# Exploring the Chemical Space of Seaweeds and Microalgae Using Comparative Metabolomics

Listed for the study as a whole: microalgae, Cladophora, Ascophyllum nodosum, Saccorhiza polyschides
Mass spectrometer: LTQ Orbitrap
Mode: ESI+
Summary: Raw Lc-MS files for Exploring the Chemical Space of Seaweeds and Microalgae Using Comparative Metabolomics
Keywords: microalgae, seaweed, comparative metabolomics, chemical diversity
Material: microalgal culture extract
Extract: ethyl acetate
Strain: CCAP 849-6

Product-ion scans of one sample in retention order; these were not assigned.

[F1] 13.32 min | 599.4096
[165.9350, 7]; [204.9037, 9]; [204.9893, 45]; [205.0750, 7]; [216.8538, 6]; [221.1543, 18]; [249.9138, 7]; [274.2814, 7]; [284.0673, 23]; [298.7609, 6]; [321.9700, 5]; [389.4485, 10]; [391.2843, 36]; [422.1450, 6]; [440.2987, 7]; [441.3005, 6]; [447.4052, 6]; [447.7796, 6]; [491.3431, 6]; [507.3467, 100]; [563.3877, 8]; [593.1339, 6]

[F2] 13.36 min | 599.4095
[186.9538, 6]; [199.0127, 7]; [204.9789, 7]; [204.9926, 36]; [205.0788, 6]; [209.7710, 6]; [221.1543, 20]; [251.8731, 6]; [274.2555, 7]; [284.0677, 18]; [307.7481, 6]; [331.9550, 7]; [389.3876, 7]; [389.4323, 9]; [389.4772, 8]; [390.7570, 6]; [391.2843, 36]; [418.5001, 8]; [472.4484, 6]; [504.2599, 6]; [507.3475, 100]; [532.4493, 6]

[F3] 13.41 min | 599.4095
[199.0210, 4]; [204.9046, 4]; [204.9899, 27]; [205.0741, 4]; [221.1534, 12]; [251.8874, 4]; [284.0668, 15]; [285.1707, 4]; [302.3554, 5]; [335.0268, 5]; [350.2248, 4]; [373.2809, 6]; [384.1852, 4]; [389.4532, 4]; [391.2818, 19]; [407.0942, 4]; [418.4880, 5]; [472.4302, 4]; [493.3305, 5]; [507.3457, 100]; [537.5231, 7]; [560.0175, 4]

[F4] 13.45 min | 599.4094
[204.9043, 3]; [204.9892, 14]; [217.0174, 2]; [221.1540, 11]; [251.8996, 2]; [274.2511, 3]; [284.0674, 6]; [302.3598, 2]; [329.0099, 3]; [389.4189, 2]; [389.4376, 2]; [389.4724, 4]; [391.2843, 15]; [394.9082, 2]; [441.2964, 3]; [472.4384, 2]; [493.3301, 3]; [507.3476, 100]; [525.3370, 2]; [537.5396, 4]; [563.3966, 2]; [596.6438, 2]

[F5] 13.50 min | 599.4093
[163.8040, 6]; [204.9017, 8]; [204.9895, 33]; [205.0018, 7]; [230.1621, 6]; [236.0383, 6]; [249.8997, 7]; [274.2637, 6]; [284.0669, 23]; [330.8831, 6]; [389.4350, 8]; [389.4583, 14]; [390.9679, 6]; [391.2843, 40]; [418.5091, 9]; [472.4611, 7]; [477.1988, 6]; [493.8493, 7]; [507.3461, 23]; [508.3499, 100]; [537.5600, 8]; [564.3916, 8]

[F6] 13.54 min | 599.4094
[171.1663, 7]; [204.9029, 7]; [204.9734, 6]; [204.9900, 45]; [205.0094, 10]; [227.9687, 7]; [274.2624, 8]; [284.0665, 23]; [302.3743, 11]; [315.2422, 6]; [325.2726, 6]; [335.0426, 7]; [340.7237, 6]; [373.3003, 9]; [389.4027, 7]; [391.2843, 42]; [391.8516, 7]; [472.4550, 11]; [507.3469, 27]; [508.3497, 100]

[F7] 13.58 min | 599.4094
[204.9773, 9]; [204.9850, 15]; [204.9947, 44]; [205.0119, 11]; [205.0796, 8]; [221.1542, 15]; [251.8869, 10]; [258.3135, 7]; [284.0671, 25]; [328.9975, 9]; [335.0436, 9]; [373.3021, 10]; [389.4282, 14]; [389.4670, 11]; [418.5092, 9]; [451.2953, 8]; [472.4607, 9]; [507.3471, 21]; [508.3504, 100]; [537.5526, 13]; [564.3911, 8]; [580.5897, 8]

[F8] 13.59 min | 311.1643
[99.0624, 3]; [125.8529, 3]; [133.1595, 3]; [135.0446, 100]; [161.0966, 37]; [161.2078, 3]; [186.9892, 3]; [195.0879, 5]; [196.0333, 3]; [199.0225, 5]; [204.9066, 5]; [204.9831, 5]; [204.9919, 20]; [205.0074, 3]; [205.0771, 5]; [249.8865, 5]; [251.8887, 4]; [283.8972, 3]; [284.0671, 11]

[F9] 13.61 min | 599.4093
[204.9056, 4]; [204.9817, 4]; [204.9918, 14]; [205.0034, 4]; [205.0779, 3]; [221.1536, 15]; [249.8953, 3]; [274.2616, 3]; [284.0663, 8]; [319.0175, 3]; [335.0395, 4]; [373.2997, 3]; [377.2507, 3]; [389.4693, 4]; [391.2835, 12]; [427.2855, 4]; [472.4563, 3]; [493.3305, 5]; [507.3456, 100]; [525.3305, 3]; [537.5516, 3]; [563.3865, 4]

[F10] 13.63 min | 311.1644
[81.9583, 3]; [81.9621, 2]; [97.9550, 3]; [113.1066, 3]; [135.0446, 100]; [161.0967, 37]; [174.0710, 3]; [204.9030, 3]; [204.9790, 8]; [204.9880, 17]; [205.0037, 5]; [205.0737, 3]; [245.8438, 2]; [250.8192, 3]; [274.2517, 4]; [284.0675, 11]; [304.6919, 3]

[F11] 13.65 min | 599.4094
[161.1515, 3]; [161.2105, 3]; [168.7995, 3]; [204.9902, 17]; [205.0012, 4]; [205.0760, 4]; [207.2073, 3]; [221.1543, 19]; [249.9028, 4]; [275.8783, 3]; [284.0680, 9]; [328.9975, 5]; [344.9584, 3]; [366.0730, 3]; [373.3163, 3]; [389.4674, 7]; [391.2843, 19]; [472.4791, 4]; [507.3477, 100]; [525.3362, 3]; [537.5664, 4]; [563.3885, 4]

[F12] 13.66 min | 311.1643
[81.0212, 2]; [98.0167, 2]; [108.8891, 2]; [135.0446, 100]; [136.9861, 2]; [161.0966, 33]; [187.1037, 2]; [195.0878, 4]; [196.9136, 2]; [204.9849, 6]; [204.9927, 14]; [205.0789, 2]; [256.3190, 3]; [261.0251, 2]; [283.9701, 3]; [284.0667, 8]; [299.9824, 2]

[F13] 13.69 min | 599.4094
[204.9559, 4]; [204.9928, 25]; [205.0036, 4]; [205.0784, 5]; [221.1547, 26]; [234.9551, 4]; [284.0681, 11]; [315.7085, 4]; [329.0110, 6]; [341.2949, 5]; [357.7573, 4]; [373.2900, 4]; [386.3507, 4]; [389.4728, 9]; [391.2843, 21]; [418.4948, 5]; [472.4410, 4]; [490.0115, 4]; [507.3485, 100]; [524.4604, 3]; [537.5333, 6]; [563.3939, 5]

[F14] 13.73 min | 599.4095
[161.2121, 5]; [190.2398, 6]; [204.9055, 7]; [204.9901, 34]; [205.0030, 6]; [221.1543, 32]; [232.2675, 5]; [239.8184, 5]; [258.1115, 6]; [284.0675, 22]; [286.7818, 5]; [298.2968, 5]; [342.9244, 5]; [373.2884, 7]; [389.4659, 13]; [391.2843, 36]; [402.2742, 6]; [418.4919, 7]; [419.2951, 9]; [472.4370, 8]; [507.3472, 100]; [563.3895, 7]

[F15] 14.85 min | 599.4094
[161.2017, 7]; [204.9881, 44]; [221.1543, 27]; [245.8122, 6]; [258.9664, 6]; [274.2523, 9]; [284.0680, 23]; [302.3646, 8]; [328.9990, 8]; [330.1518, 7]; [335.0276, 8]; [358.2733, 7]; [373.2887, 8]; [389.4320, 12]; [389.4609, 10]; [391.2843, 43]; [418.4969, 8]; [454.8673, 7]; [457.2397, 6]; [472.4431, 14]; [507.3480, 100]; [553.0544, 6]

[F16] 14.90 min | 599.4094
[174.1564, 6]; [204.9060, 8]; [204.9904, 37]; [206.9640, 5]; [209.9361, 5]; [221.1540, 26]; [254.0078, 6]; [274.2393, 6]; [284.0677, 19]; [314.9809, 5]; [328.9987, 6]; [335.0135, 7]; [384.3156, 6]; [389.4173, 7]; [389.4418, 8]; [389.4669, 9]; [391.2843, 34]; [418.4730, 10]; [455.8393, 5]; [472.4190, 9]; [499.4622, 5]; [507.3473, 100]

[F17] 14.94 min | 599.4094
[168.0659, 5]; [193.1204, 5]; [204.9015, 7]; [204.9860, 33]; [221.1542, 20]; [234.1531, 5]; [251.9029, 5]; [284.0665, 16]; [302.3715, 8]; [335.0380, 5]; [373.2967, 6]; [389.4108, 6]; [389.4454, 12]; [391.2843, 37]; [418.5042, 8]; [447.8223, 7]; [469.3880, 6]; [472.4542, 8]; [507.3470, 100]; [524.0732, 5]; [524.2491, 6]; [531.2283, 5]

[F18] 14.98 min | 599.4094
[168.1503, 4]; [199.0377, 7]; [204.9897, 33]; [205.0745, 6]; [221.1544, 26]; [277.0963, 5]; [284.0675, 13]; [284.2604, 5]; [310.0903, 4]; [329.0182, 6]; [340.6814, 4]; [389.4582, 8]; [391.2843, 31]; [425.8059, 5]; [472.4625, 8]; [482.0130, 5]; [507.3477, 100]; [514.1299, 4]; [524.4995, 6]; [528.7735, 4]; [533.8219, 5]; [537.5609, 6]

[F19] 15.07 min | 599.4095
[204.9057, 5]; [204.9836, 5]; [204.9912, 20]; [205.0109, 4]; [205.1523, 3]; [221.1547, 24]; [249.8844, 4]; [274.2509, 3]; [284.0676, 11]; [295.1922, 3]; [302.3592, 3]; [329.0252, 4]; [373.2529, 4]; [389.4626, 5]; [389.4778, 7]; [391.2843, 19]; [418.4891, 4]; [441.3040, 4]; [472.4359, 4]; [477.7455, 4]; [507.3482, 100]; [563.3912, 5]

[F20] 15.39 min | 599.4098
[199.0348, 7]; [199.0400, 8]; [199.7971, 8]; [204.9767, 7]; [204.9883, 50]; [205.0737, 7]; [217.0473, 6]; [221.1532, 11]; [249.8690, 9]; [284.0659, 21]; [288.8291, 6]; [291.8225, 7]; [389.4357, 17]; [391.2827, 35]; [462.7224, 6]; [472.4057, 12]; [493.3364, 7]; [507.3455, 100]; [537.4995, 9]; [552.5719, 7]; [566.3457, 7]; [582.5168, 6]

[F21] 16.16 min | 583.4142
[161.2117, 8]; [204.9099, 10]; [204.9953, 48]; [205.0795, 12]; [233.0688, 6]; [284.0670, 26]; [297.8960, 7]; [341.0032, 6]; [377.2434, 8]; [389.3139, 6]; [389.4450, 8]; [391.2843, 33]; [418.5031, 8]; [420.3718, 7]; [449.2386, 6]; [472.4489, 10]; [477.9704, 6]; [491.3511, 100]; [497.0655, 6]; [509.3394, 8]; [537.5446, 7]; [575.8129, 6]

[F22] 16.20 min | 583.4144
[172.9566, 6]; [204.9093, 7]; [204.9944, 44]; [205.0785, 10]; [284.0663, 19]; [309.7069, 7]; [313.7599, 6]; [319.1811, 6]; [372.6526, 6]; [373.3008, 10]; [389.4317, 13]; [389.4653, 12]; [391.2843, 41]; [394.0809, 6]; [418.5086, 7]; [425.3054, 7]; [472.4525, 8]; [477.3375, 7]; [491.3513, 100]; [515.3284, 6]; [537.5463, 11]; [583.4121, 15]

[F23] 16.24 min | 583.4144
[156.1797, 5]; [179.8020, 4]; [199.0431, 6]; [204.9912, 34]; [205.0763, 7]; [208.8570, 5]; [214.7739, 5]; [221.1541, 6]; [284.0678, 16]; [332.7896, 5]; [389.4308, 5]; [389.4604, 15]; [391.2843, 31]; [393.7556, 5]; [425.3050, 6]; [440.1421, 5]; [477.3367, 7]; [491.3521, 100]; [537.5510, 6]; [553.9761, 5]; [583.4166, 9]

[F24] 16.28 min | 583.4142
[177.1921, 5]; [204.9056, 7]; [204.9910, 38]; [221.1538, 7]; [230.7657, 5]; [250.8127, 5]; [251.9095, 7]; [284.0672, 19]; [284.1657, 5]; [305.3267, 5]; [311.8170, 5]; [329.0247, 6]; [376.3593, 5]; [389.4355, 9]; [391.2843, 33]; [391.8387, 6]; [415.8717, 6]; [418.5029, 9]; [472.4489, 8]; [474.8205, 5]; [491.3521, 100]; [537.5409, 7]

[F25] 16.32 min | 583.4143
[150.1592, 6]; [154.0150, 6]; [181.8231, 6]; [199.0328, 9]; [204.9078, 11]; [204.9934, 43]; [284.0677, 21]; [335.1573, 7]; [366.0119, 6]; [373.9892, 7]; [388.0186, 7]; [389.4259, 9]; [391.2843, 49]; [399.2906, 7]; [418.5055, 10]; [424.4924, 6]; [425.3029, 8]; [491.3521, 100]; [503.2369, 5]; [505.6808, 7]; [546.4338, 7]; [583.4160, 11]

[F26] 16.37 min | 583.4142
[204.9086, 8]; [204.9932, 43]; [221.1543, 8]; [249.8872, 9]; [274.2523, 9]; [284.0674, 18]; [284.1587, 6]; [286.0393, 6]; [329.0196, 7]; [373.2888, 10]; [374.9902, 6]; [389.4021, 10]; [389.4430, 7]; [389.4759, 8]; [391.2843, 39]; [418.4965, 8]; [472.4437, 8]; [477.9015, 6]; [491.3521, 100]; [551.0048, 6]; [562.3085, 6]; [565.6499, 6]

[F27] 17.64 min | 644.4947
[166.0663, 5]; [195.9116, 4]; [199.0560, 4]; [204.9862, 10]; [204.9941, 26]; [205.0087, 6]; [205.0793, 6]; [249.9275, 4]; [251.8816, 4]; [284.0681, 14]; [328.9861, 6]; [389.4808, 12]; [391.2843, 32]; [392.4334, 4]; [436.1919, 4]; [459.2807, 100]; [463.2599, 4]; [472.5193, 8]; [537.6204, 6]; [555.3325, 4]; [559.1422, 5]; [590.9883, 5]

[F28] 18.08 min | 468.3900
[118.1082, 2]; [121.8531, 2]; [148.0836, 2]; [192.2454, 2]; [199.0305, 2]; [201.7735, 2]; [204.9196, 2]; [204.9949, 4]; [205.0043, 11]; [205.0220, 2]; [273.2478, 2]; [282.9651, 2]; [283.1755, 100]; [284.0672, 6]; [288.7265, 2]; [312.9655, 2]; [328.9570, 2]; [329.0591, 2]; [379.0501, 2]; [389.4535, 5]; [391.2843, 15]; [447.8138, 2]

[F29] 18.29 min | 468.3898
[125.8559, 2]; [143.8140, 3]; [162.0281, 2]; [164.1733, 2]; [183.0118, 2]; [190.1470, 2]; [204.9892, 4]; [204.9989, 12]; [205.0103, 3]; [249.8870, 2]; [251.8968, 2]; [259.0626, 2]; [274.2576, 2]; [283.1754, 100]; [284.0674, 6]; [302.2025, 2]; [329.0102, 2]; [336.7809, 2]; [389.4212, 3]; [389.4568, 5]; [391.2843, 11]; [418.5001, 3]

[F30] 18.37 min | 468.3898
[161.2112, 3]; [172.9158, 2]; [191.8817, 2]; [204.9128, 3]; [204.9897, 5]; [204.9989, 17]; [226.0220, 2]; [238.8618, 2]; [251.8919, 3]; [252.3074, 2]; [258.3228, 3]; [268.7097, 2]; [269.0182, 2]; [283.1755, 100]; [284.0675, 9]; [324.7807, 2]; [350.7565, 2]; [371.4176, 2]; [373.3143, 3]; [389.4646, 5]; [391.2843, 15]; [441.3915, 3]

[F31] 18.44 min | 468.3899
[153.1684, 3]; [176.0860, 4]; [204.9773, 4]; [204.9901, 8]; [205.0003, 27]; [247.8456, 4]; [249.8829, 4]; [251.8785, 4]; [263.3123, 4]; [271.9232, 4]; [283.1759, 100]; [284.0690, 15]; [307.3365, 4]; [328.9987, 6]; [333.7955, 3]; [345.1999, 4]; [364.1822, 5]; [389.4646, 11]; [391.2843, 24]

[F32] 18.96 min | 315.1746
[75.9737, 6]; [87.8880, 5]; [117.0703, 100]; [144.8353, 6]; [163.9812, 5]; [193.1017, 23]; [204.9190, 6]; [204.9949, 11]; [205.0038, 32]; [205.0185, 8]; [226.0392, 5]; [249.9017, 7]; [274.2683, 7]; [284.0668, 21]; [312.9837, 5]

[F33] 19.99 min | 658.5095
[177.2097, 3]; [193.8910, 3]; [205.0043, 20]; [205.0208, 4]; [234.7926, 3]; [249.8852, 3]; [257.9712, 3]; [284.0677, 11]; [313.2399, 3]; [371.2273, 5]; [389.4695, 8]; [391.2843, 22]; [418.4924, 5]; [449.2775, 4]; [459.2803, 100]; [472.4380, 8]; [487.2609, 4]; [507.0219, 3]; [527.9622, 4]; [537.5297, 7]; [607.9169, 4]; [644.9426, 5]

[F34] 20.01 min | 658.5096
[191.2098, 3]; [194.0682, 3]; [204.9140, 4]; [204.9923, 4]; [204.9998, 24]; [205.0179, 3]; [249.8810, 7]; [284.0665, 12]; [302.3552, 5]; [335.0197, 5]; [336.2692, 4]; [345.2522, 3]; [389.4532, 9]; [391.2843, 24]; [459.2797, 100]; [475.2346, 3]; [525.8268, 3]; [537.5126, 5]; [570.7808, 3]; [609.7407, 4]; [611.3711, 3]; [644.9457, 7]

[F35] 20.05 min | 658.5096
[185.1776, 3]; [199.9862, 3]; [204.9139, 5]; [204.9984, 23]; [210.2007, 4]; [234.8923, 3]; [284.0659, 12]; [288.8951, 3]; [302.3542, 3]; [373.2742, 4]; [389.4267, 5]; [391.2825, 15]; [415.2529, 7]; [418.4950, 4]; [447.8617, 4]; [459.2787, 100]; [462.8933, 3]; [472.4254, 3]; [530.8268, 4]; [571.9600, 4]; [638.5054, 4]; [644.9139, 8]

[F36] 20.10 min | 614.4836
[204.9183, 3]; [205.0044, 16]; [207.9654, 3]; [214.7876, 2]; [251.9236, 3]; [263.8255, 3]; [284.0674, 8]; [302.3424, 3]; [318.1589, 2]; [335.0048, 3]; [348.3123, 2]; [371.2258, 3]; [378.0052, 2]; [389.4506, 5]; [391.2843, 15]; [415.2536, 100]; [446.4922, 2]; [464.6696, 2]; [470.0121, 2]; [472.4064, 3]; [519.9850, 3]; [525.3251, 3]

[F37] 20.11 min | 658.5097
[177.9078, 5]; [205.0015, 24]; [205.0875, 5]; [249.8842, 6]; [251.9217, 5]; [275.0282, 4]; [284.0668, 12]; [373.2811, 4]; [385.8278, 4]; [389.3921, 4]; [389.4248, 8]; [389.4574, 5]; [391.2845, 18]; [418.4882, 7]; [459.2799, 100]; [464.4892, 4]; [472.4343, 7]; [492.0911, 4]; [537.5270, 5]; [629.1807, 4]; [639.4996, 4]; [644.9200, 8]

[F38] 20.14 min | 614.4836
[169.1424, 2]; [196.8734, 2]; [199.0518, 3]; [204.9944, 5]; [205.0040, 14]; [205.0211, 2]; [205.0903, 3]; [251.9256, 3]; [284.0674, 7]; [327.1991, 4]; [329.0456, 3]; [371.2262, 2]; [373.2879, 3]; [389.3719, 3]; [389.4422, 4]; [391.2835, 10]; [415.2529, 100]; [418.4956, 3]; [426.4793, 3]; [472.4431, 4]; [475.7613, 3]; [537.5309, 3]

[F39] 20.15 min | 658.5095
[178.2087, 4]; [199.0444, 4]; [204.9165, 4]; [204.9946, 8]; [205.0021, 27]; [231.1222, 4]; [240.8189, 5]; [265.0467, 4]; [274.2531, 5]; [284.0666, 11]; [335.0233, 4]; [373.2866, 6]; [389.4326, 11]; [389.4564, 6]; [391.2843, 25]; [418.4953, 8]; [423.6848, 5]; [459.2797, 100]; [472.4417, 7]; [484.9770, 4]; [549.4600, 4]; [644.9106, 10]

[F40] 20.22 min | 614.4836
[204.9819, 3]; [204.9925, 4]; [205.0016, 13]; [205.0858, 3]; [226.9944, 2]; [251.9138, 3]; [272.7260, 2]; [283.0551, 2]; [284.0667, 8]; [303.0990, 2]; [313.7814, 2]; [335.0212, 2]; [371.2261, 5]; [391.2837, 11]; [415.2528, 100]; [418.4830, 3]; [446.8426, 2]; [453.8672, 2]; [472.4311, 4]; [478.0886, 2]; [537.5270, 3]; [586.3808, 2]

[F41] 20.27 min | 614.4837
[180.9447, 2]; [204.9996, 16]; [205.0843, 3]; [228.9859, 2]; [249.8743, 3]; [274.2373, 3]; [284.0670, 10]; [301.1703, 2]; [302.3472, 3]; [310.1726, 3]; [335.0123, 3]; [371.2263, 3]; [373.2707, 3]; [389.4354, 3]; [389.4625, 4]; [391.2843, 13]; [415.2533, 100]; [418.4744, 5]; [447.8567, 3]; [472.4228, 3]; [568.1217, 3]; [582.3594, 2]

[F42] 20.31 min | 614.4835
[165.8901, 3]; [185.1814, 3]; [204.9169, 3]; [205.0019, 18]; [205.0233, 3]; [207.7615, 3]; [249.8609, 3]; [274.2270, 3]; [284.0664, 11]; [371.2292, 4]; [373.2524, 5]; [389.4254, 4]; [389.4582, 5]; [391.2841, 14]; [415.2534, 100]; [418.4526, 4]; [441.3983, 3]; [472.3935, 5]; [492.3350, 3]; [537.4780, 4]; [599.2521, 3]; [612.5609, 3]

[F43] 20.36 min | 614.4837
[199.0468, 3]; [204.9956, 7]; [205.0054, 22]; [207.7836, 3]; [244.0309, 3]; [251.9208, 3]; [274.2363, 4]; [284.0676, 12]; [302.3448, 4]; [322.7881, 3]; [327.2045, 4]; [329.0352, 4]; [389.4578, 10]; [391.2843, 19]; [415.2542, 100]; [418.4750, 5]; [457.7567, 3]; [462.8661, 4]; [464.4573, 4]; [472.4148, 6]; [490.8839, 4]; [537.5048, 4]

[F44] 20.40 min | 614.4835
[199.0500, 3]; [204.9167, 3]; [204.9924, 5]; [205.0018, 18]; [205.0211, 4]; [205.0878, 4]; [249.8769, 4]; [251.9214, 4]; [274.2401, 4]; [284.0662, 12]; [329.0398, 3]; [389.3969, 7]; [389.4442, 5]; [391.2843, 23]; [415.2533, 100]; [427.9144, 3]; [457.9543, 3]; [472.4244, 4]; [487.0885, 3]; [537.5188, 4]; [586.3398, 3]; [602.0930, 3]

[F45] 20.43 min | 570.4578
[165.8362, 2]; [205.0013, 11]; [205.0877, 2]; [249.8873, 2]; [258.2609, 2]; [261.9501, 2]; [274.2534, 2]; [283.1758, 2]; [284.0662, 7]; [307.7489, 2]; [308.3840, 2]; [335.0320, 2]; [359.4071, 2]; [368.3026, 2]; [371.2274, 100]; [373.2894, 2]; [382.8901, 2]; [389.4514, 2]; [391.2843, 10]; [406.1183, 2]; [472.4521, 3]; [537.5410, 2]

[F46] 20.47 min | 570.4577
[191.0260, 2]; [204.9182, 2]; [204.9935, 4]; [205.0030, 12]; [205.0178, 3]; [269.9635, 2]; [274.2576, 3]; [283.1744, 2]; [284.0670, 6]; [302.6793, 2]; [327.2016, 2]; [329.0343, 2]; [371.2274, 100]; [389.4113, 2]; [389.4434, 2]; [389.4655, 3]; [391.2843, 11]; [418.4980, 3]; [425.2124, 2]; [438.8611, 2]; [472.4518, 3]; [537.5425, 2]

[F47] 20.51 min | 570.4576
[177.1128, 2]; [190.0471, 2]; [199.0488, 2]; [205.0009, 10]; [215.8909, 1]; [249.8813, 2]; [254.8821, 2]; [255.2849, 2]; [274.2476, 2]; [283.1761, 3]; [284.0671, 6]; [284.7900, 2]; [290.2316, 2]; [327.2040, 2]; [329.0194, 2]; [371.2277, 100]; [373.2778, 2]; [389.4557, 5]; [391.2843, 13]; [472.4312, 2]; [510.0533, 2]; [537.5229, 2]

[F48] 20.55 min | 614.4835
[173.9318, 2]; [175.8906, 2]; [190.8317, 2]; [204.9907, 4]; [204.9996, 15]; [205.0854, 3]; [249.8794, 2]; [283.7728, 2]; [284.0673, 7]; [310.3499, 2]; [325.6641, 2]; [329.0222, 3]; [335.0189, 2]; [371.2288, 3]; [389.4072, 4]; [389.4546, 4]; [391.2843, 14]; [415.2542, 100]; [472.4275, 3]; [559.5530, 2]; [560.7698, 2]; [601.5275, 2]

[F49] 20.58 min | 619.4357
[179.9931, 3]; [190.0255, 3]; [204.9805, 3]; [204.9911, 9]; [205.0011, 19]; [205.0197, 3]; [205.0866, 4]; [208.0886, 3]; [221.0779, 3]; [245.2510, 3]; [274.2567, 4]; [281.0683, 3]; [284.0667, 10]; [300.2169, 4]; [335.0795, 3]; [389.4304, 3]; [389.4542, 8]; [391.2843, 19]; [418.5029, 5]; [472.4504, 5]; [532.7187, 3]; [619.4386, 100]

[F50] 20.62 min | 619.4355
[165.9116, 5]; [199.0380, 5]; [204.9189, 5]; [205.0025, 27]; [249.8952, 6]; [274.2592, 6]; [277.3118, 4]; [284.0680, 17]; [329.0158, 5]; [348.3423, 5]; [389.4629, 12]; [391.2843, 28]; [410.2665, 5]; [411.8199, 5]; [457.8384, 5]; [472.4562, 8]; [537.5561, 7]; [577.8265, 5]; [589.4985, 5]; [604.8463, 5]; [617.0887, 5]; [619.4391, 100]

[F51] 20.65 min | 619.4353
[204.9845, 6]; [204.9992, 35]; [205.0835, 8]; [224.8506, 5]; [242.0427, 5]; [249.8869, 8]; [284.0674, 19]; [300.2079, 5]; [329.0103, 9]; [356.7979, 5]; [362.0389, 5]; [373.2881, 7]; [387.0042, 6]; [389.4281, 8]; [391.2843, 37]; [418.4952, 8]; [425.2087, 5]; [472.4410, 9]; [524.0818, 5]; [537.5333, 8]; [617.0714, 8]; [619.4396, 100]

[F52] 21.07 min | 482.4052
[146.0556, 3]; [161.9797, 3]; [199.0460, 3]; [204.9163, 2]; [205.0030, 14]; [205.0904, 2]; [222.1860, 2]; [251.9146, 2]; [274.2774, 3]; [283.1748, 100]; [284.0672, 8]; [316.1280, 2]; [323.7723, 2]; [331.9512, 2]; [334.9470, 2]; [384.4040, 2]; [389.4318, 3]; [389.4524, 5]; [389.4698, 4]; [391.2843, 17]; [427.1069, 2]; [472.4815, 3]

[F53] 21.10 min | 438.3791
[144.8296, 3]; [183.9223, 3]; [195.0885, 4]; [200.0831, 4]; [204.9944, 9]; [205.0025, 20]; [205.0867, 4]; [235.0633, 4]; [239.1486, 100]; [247.7212, 3]; [249.8873, 4]; [251.8824, 3]; [251.9013, 5]; [281.1611, 4]; [284.0663, 12]; [302.3656, 4]; [315.8863, 3]; [329.0119, 6]; [373.2913, 4]; [389.4410, 5]; [389.4619, 5]; [428.4835, 4]

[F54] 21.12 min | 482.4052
[138.9039, 3]; [149.8682, 3]; [159.1147, 4]; [204.9200, 6]; [204.9955, 7]; [205.0049, 24]; [220.8928, 4]; [249.8767, 3]; [275.9625, 3]; [283.1750, 100]; [284.0664, 13]; [294.8184, 3]; [329.0137, 4]; [389.4710, 11]; [391.2843, 24]; [399.7432, 4]; [414.2685, 3]; [418.4844, 4]; [471.4231, 4]

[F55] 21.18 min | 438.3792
[119.8738, 5]; [148.1132, 6]; [149.9381, 6]; [168.0459, 5]; [183.2036, 6]; [204.9192, 8]; [204.9946, 18]; [205.0037, 35]; [205.0217, 7]; [239.1485, 100]; [251.8989, 12]; [284.0664, 22]; [335.0511, 9]; [354.7477, 6]; [373.3141, 8]; [389.3781, 10]; [389.4407, 15]

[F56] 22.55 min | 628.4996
[199.0264, 5]; [204.9255, 5]; [205.0009, 9]; [205.0103, 28]; [205.0262, 5]; [205.0959, 6]; [240.2557, 5]; [249.8985, 6]; [282.1457, 5]; [284.0668, 16]; [302.3778, 5]; [311.2589, 5]; [327.1975, 5]; [329.0041, 6]; [373.3061, 7]; [389.4553, 8]; [391.2842, 25]; [415.2532, 100]; [418.5135, 5]; [472.4657, 7]; [524.4808, 6]; [617.0980, 6]

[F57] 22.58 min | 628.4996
[161.2109, 6]; [197.0302, 4]; [205.0008, 10]; [205.0098, 25]; [205.0953, 5]; [209.9945, 5]; [216.1000, 4]; [249.9105, 7]; [251.0223, 4]; [251.8921, 7]; [284.0662, 15]; [352.6863, 5]; [373.3246, 6]; [389.4007, 4]; [389.4435, 11]; [391.2831, 20]; [415.2527, 100]; [453.2474, 5]; [472.4866, 7]; [531.7775, 4]; [537.5801, 6]; [573.1348, 4]

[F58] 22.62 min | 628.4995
[185.1942, 5]; [194.9634, 5]; [204.9183, 10]; [205.0039, 38]; [238.9861, 5]; [251.9018, 6]; [258.2831, 5]; [274.2740, 8]; [284.0661, 16]; [312.2568, 5]; [340.7045, 5]; [342.3169, 5]; [349.0320, 4]; [373.3201, 7]; [391.2840, 25]; [415.2531, 100]; [442.9495, 5]; [452.0728, 5]; [472.4770, 7]; [508.0748, 6]; [537.5676, 7]

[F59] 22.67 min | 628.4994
[204.9244, 5]; [205.0099, 28]; [205.0953, 5]; [218.7774, 4]; [220.9251, 4]; [251.9077, 4]; [274.2680, 4]; [284.0663, 16]; [290.0256, 5]; [293.2585, 4]; [320.2890, 5]; [331.7029, 5]; [391.2838, 23]; [401.8378, 5]; [415.2526, 100]; [472.4830, 6]; [472.5128, 4]; [473.3389, 4]; [537.5810, 7]; [599.6180, 5]; [606.8794, 5]

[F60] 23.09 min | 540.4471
[150.1019, 3]; [199.0741, 5]; [204.9301, 5]; [205.0074, 7]; [205.0164, 20]; [228.2358, 3]; [253.2250, 4]; [258.7241, 3]; [284.0666, 13]; [327.2008, 100]; [328.8206, 3]; [337.1930, 3]; [359.0938, 4]; [389.4538, 7]; [391.2837, 16]; [393.0626, 3]; [405.3686, 3]; [418.1807, 3]; [444.9406, 3]; [500.6531, 3]; [524.4449, 3]; [537.5698, 6]

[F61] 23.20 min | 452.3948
[138.9604, 6]; [178.0578, 6]; [198.8012, 5]; [204.9975, 7]; [205.0079, 33]; [205.0922, 7]; [215.8610, 6]; [228.0310, 5]; [239.1490, 100]; [249.8986, 6]; [274.2639, 8]; [284.0665, 17]; [291.3517, 6]; [297.7749, 5]; [302.3778, 6]; [312.0371, 5]; [329.0825, 6]; [389.4283, 9]; [391.2843, 30]; [408.0521, 5]; [418.5149, 9]; [447.9655, 5]

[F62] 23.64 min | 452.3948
[111.9686, 6]; [125.8602, 7]; [197.1806, 6]; [204.9005, 6]; [204.9872, 19]; [204.9965, 33]; [205.0825, 8]; [239.1486, 100]; [239.8031, 5]; [284.0656, 20]; [328.9572, 6]; [341.7979, 5]; [356.6967, 7]; [373.3095, 7]; [389.4617, 6]; [390.0623, 6]; [391.2836, 31]; [400.1436, 5]; [428.3155, 5]

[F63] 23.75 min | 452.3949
[110.1516, 6]; [118.8882, 5]; [149.8254, 5]; [172.1793, 5]; [190.1354, 6]; [202.1586, 6]; [204.9690, 6]; [204.9845, 13]; [204.9941, 39]; [205.0085, 10]; [205.0794, 7]; [205.0906, 7]; [239.1487, 100]; [251.9243, 7]; [269.7068, 5]; [284.0663, 19]; [302.3478, 8]; [329.0525, 7]; [367.0214, 5]; [373.2692, 10]; [418.4769, 8]; [419.4783, 6]
